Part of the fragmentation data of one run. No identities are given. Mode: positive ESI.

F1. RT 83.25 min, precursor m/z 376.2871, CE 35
High [> 30 %]: 341.2854 | Mid [10–30 %]: 359.2576 | Low [≤ 10 %]: 184.9961,251.2249,253.2008,263.2197,291.2672,313.0400,318.8033,326.2393,327.4033,331.3465,345.0550,348.3536

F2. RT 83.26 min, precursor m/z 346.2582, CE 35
High [> 30 %]: 315.0576,328.2457,329.0984 | Mid [10–30 %]: 155.0046,197.2309,204.9825,207.1393,235.2159,237.1385,279.3488,293.0015,297.2793,323.1164 | Low [≤ 10 %]: 135.1154,137.0962,169.1422,217.1752,251.1739,272.2396,275.2352,296.3632,303.9569

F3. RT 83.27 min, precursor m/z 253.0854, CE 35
High [> 30 %]: 151.0074,217.2014,235.2529 | Mid [10–30 %]: 153.0477,164.8762,166.0775,169.0418,175.1100,197.2418,210.9110,225.1626,238.2045 | Low [≤ 10 %]: 127.1452,131.0018,137.0893,141.0707,151.9120,158.9308,182.9934,185.1261,193.2496,207.1210

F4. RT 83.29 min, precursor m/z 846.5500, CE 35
High [> 30 %]: 688.4876,728.4438,810.4869,828.4149 | Mid [10–30 %]: 792.5084 | Low [≤ 10 %]: 629.7346,726.0154,787.2664,809.5107,829.2856

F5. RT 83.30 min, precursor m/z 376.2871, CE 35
High [> 30 %]: 341.3224,358.0223,359.0947 | Mid [10–30 %]: 110.9290,327.0991 | Low [≤ 10 %]: 115.9622,168.8697,179.0525,181.0800,195.0529,198.8245,213.0092,244.1843,245.0484,281.2306,288.3421,291.3133,299.0181,310.2964,330.0652,344.8579,367.0095

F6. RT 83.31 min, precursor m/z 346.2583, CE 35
High [> 30 %]: 275.3367,293.1793,310.3001,315.1050,328.1723,329.1287 | Mid [10–30 %]: 136.9737,163.0912,182.8955,192.9217,197.2007,204.8453,209.2286,223.2758,239.2804,279.0711,304.9113,311.0420,319.3585,325.8562 | Low [≤ 10 %]: 151.0651,251.2483

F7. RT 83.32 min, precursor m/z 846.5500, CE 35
High [> 30 %]: 688.4005,728.4551,810.5339,828.5164 | Mid [10–30 %]: 792.4894 | Low [≤ 10 %]: 741.4518

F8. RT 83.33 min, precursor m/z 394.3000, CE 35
High [> 30 %]: 271.0744,327.1929,335.2214,341.3575,376.9859 | Mid [10–30 %]: 201.0040,227.0679,229.0482,331.3854,336.3798,344.9883,352.1885,353.4359,359.2318,362.9014,376.3103 | Low [≤ 10 %]: 218.9791,291.2029,329.9701,334.0926,343.1666,356.0773

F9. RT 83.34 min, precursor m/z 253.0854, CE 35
High [> 30 %]: 151.0572,211.1399,217.1947,235.1610 | Mid [10–30 %]: 135.1131,169.0544,174.9894,183.0531,192.9891,194.9836,207.0783,224.9843,233.8867,238.0930 | Low [≤ 10 %]: 108.9164,128.9565,136.9908,176.0325,177.1799,184.9548,189.2284,191.8829

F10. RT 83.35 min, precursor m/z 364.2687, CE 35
High [> 30 %]: 118.9269,315.0632,345.9763,346.8214 | Mid [10–30 %]: 112.8979,121.1447,159.0867,173.1506,175.9868,184.9959,187.2160,202.7677,225.0527,248.9529,264.1108,266.1783,278.9384,299.9045,320.0150,333.0198,334.3747,340.9649

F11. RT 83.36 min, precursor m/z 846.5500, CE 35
High [> 30 %]: 688.4586,728.4446,810.6268,828.5486 | Mid [10–30 %]: 792.4898 | Low [≤ 10 %]: 736.2728,775.1218

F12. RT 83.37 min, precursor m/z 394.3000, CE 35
High [> 30 %]: 279.1460,341.3067,376.2048,377.2195 | Mid [10–30 %]: 310.2825,335.3004,345.0573,348.4183,358.7283,363.1046 | Low [≤ 10 %]: 151.9341,167.9316,169.0163,183.8022,222.8098,265.1600,313.0751,315.6582,323.2654,349.2070,349.8896,353.1857

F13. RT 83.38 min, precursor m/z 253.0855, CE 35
High [> 30 %]: 150.9950,225.0822,235.1190 | Mid [10–30 %]: 161.0694,207.0730,217.2448 | Low [≤ 10 %]: 108.9151,122.9143,127.0059,132.8832,141.1568,151.9445,157.0155,166.0723,169.0967,175.1282,176.9118,177.9940,189.2308,194.0496,195.1493,204.9636

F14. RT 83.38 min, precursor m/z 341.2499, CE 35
High [> 30 %]: 325.2936 | Low [≤ 10 %]: 247.2119,283.2319,307.3324,323.4018

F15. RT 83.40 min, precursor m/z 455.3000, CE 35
High [> 30 %]: 313.3225,314.2996 | Mid [10–30 %]: 437.3143 | Low [≤ 10 %]: 436.2395

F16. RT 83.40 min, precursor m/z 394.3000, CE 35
High [> 30 %]: 317.1856,341.2779,376.2083,377.3881 | Mid [10–30 %]: 136.8712,186.9446,227.1798,271.0829,310.1889,336.3557,342.8713,359.3424,366.0481,385.2227 | Low [≤ 10 %]: 149.0316,157.1327,196.9357,239.9741,248.2490,323.2408,334.6732,338.2885

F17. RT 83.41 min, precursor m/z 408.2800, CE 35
High [> 30 %]: 341.2446,359.0240,390.1752 | Mid [10–30 %]: 201.2093,211.2394,238.8455,257.0214,323.0273,334.4072,339.1605,373.2767,380.3238,391.0090 | Low [≤ 10 %]: 119.0911,133.1284,145.0932,213.2440,287.1135,320.3098,337.1145,350.1456,361.9499

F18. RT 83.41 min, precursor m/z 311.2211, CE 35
High [> 30 %]: 293.1909 | Mid [10–30 %]: 275.1420 | Low [≤ 10 %]: 181.0031,211.1520,239.1596,251.1972,253.2050

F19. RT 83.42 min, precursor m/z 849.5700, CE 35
High [> 30 %]: 830.9875,831.8174 | Mid [10–30 %]: 677.6606,689.6332,730.5834,812.6740,813.7421 | Low [≤ 10 %]: 312.6890,477.7882,591.2468,601.4189,637.2928,659.4748,673.4257,687.3951,690.5115,691.4228,713.6409,728.0715,749.5283,790.4990,794.2153

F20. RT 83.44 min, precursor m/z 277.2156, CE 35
High [> 30 %]: 121.1325,135.0410,149.0920,163.1259,195.1280,217.1250,221.2269,235.2982,241.1780,259.3059 | Mid [10–30 %]: 106.8468,108.9723,159.0902,161.0721,175.1408,177.0148,181.1678,189.0536,193.1915,198.9944,207.1429,231.0708

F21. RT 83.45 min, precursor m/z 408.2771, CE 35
High [> 30 %]: 323.2696,341.3206,390.4250,391.3378 | Mid [10–30 %]: 241.2466,243.3022,265.2799,306.3607,373.1733 | Low [≤ 10 %]: 163.1445,172.8174,200.9011,227.2737,253.1462,255.1445,271.2508,285.2121,337.2879,343.0725,363.0713,367.2848,377.2998

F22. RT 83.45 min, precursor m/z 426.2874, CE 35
High [> 30 %]: 408.2930 | Low [≤ 10 %]: 228.1459,232.0903,238.2133,253.0745,258.9946,269.8413,281.3500,283.2415,293.9517,339.2140,367.1318,372.0650,373.0029,374.0868,381.6697,390.3683,391.1028,398.3195,409.1289,409.9264,411.3906

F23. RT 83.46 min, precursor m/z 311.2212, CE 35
High [> 30 %]: 293.1970 | Low [≤ 10 %]: 154.9834,162.9804,225.2415,251.2047,253.1993,275.2543

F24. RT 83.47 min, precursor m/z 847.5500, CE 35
High [> 30 %]: 688.4750,689.6266,728.4824,729.5098,810.6370,811.5113,828.4675,829.5351 | Mid [10–30 %]: 793.0703 | Low [≤ 10 %]: 297.1925,324.1925,505.3311,552.7217,591.7156,607.1187,753.5936,768.9282,830.5974,844.4698

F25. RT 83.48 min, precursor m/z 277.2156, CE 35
High [> 30 %]: 135.0393,149.0317,163.0874,221.1425,231.1863,235.1985,241.1681,259.2697 | Mid [10–30 %]: 121.0078,132.9780,146.9854,161.1231,175.1405,181.0562,195.0647,207.0786,213.1397 | Low [≤ 10 %]: 107.0542,145.1260,185.1569,189.0480,203.1279

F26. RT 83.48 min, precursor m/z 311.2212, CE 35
High [> 30 %]: 293.1753 | Low [≤ 10 %]: 195.0574,227.1768,253.0380,267.0038,275.2346

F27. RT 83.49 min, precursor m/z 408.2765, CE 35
High [> 30 %]: 341.3520,390.4460 | Mid [10–30 %]: 213.0311,241.2444,323.1862,346.1945,358.7555,372.3085,373.3123,389.1125,391.1283,399.4346 | Low [≤ 10 %]: 209.2035,247.0343,255.2531,268.2167,278.0634,313.2690,317.2443,320.1796,337.2502,355.1063

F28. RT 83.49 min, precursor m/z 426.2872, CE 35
High [> 30 %]: 382.0252,390.9078,408.1550,420.5070 | Mid [10–30 %]: 203.9319,210.9460,241.2994,294.3101,314.3518,330.3091,332.1980,339.0287,360.9598,380.9375,390.1163,392.3168,407.1271 | Low [≤ 10 %]: 135.9948,281.1082,336.3795

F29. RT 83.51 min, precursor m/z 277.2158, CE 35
High [> 30 %]: 120.9827,135.0794,149.1043,163.0855,195.0885,207.1552,221.1927,231.1070,235.1882,241.2890,259.2313 | Mid [10–30 %]: 92.9155,106.9767,159.0409,161.0708,173.0692,175.2094,181.0256,185.1699,193.1194,213.2605,217.1129

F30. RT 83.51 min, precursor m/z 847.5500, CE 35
High [> 30 %]: 688.3119,689.4455,728.5351,810.5052,811.5246,828.5500,829.5469 | Mid [10–30 %]: 729.3821,793.0056 | Low [≤ 10 %]: 416.0413,607.3021,658.8136,747.3825,779.8264,786.8780,793.7584,801.0468,824.6043

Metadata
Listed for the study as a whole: food metagenome, blank sample
Acquired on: LTQ-FT (Thermo Fisher Scientific)
This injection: organism: food metagenome; food: Tofu
Study: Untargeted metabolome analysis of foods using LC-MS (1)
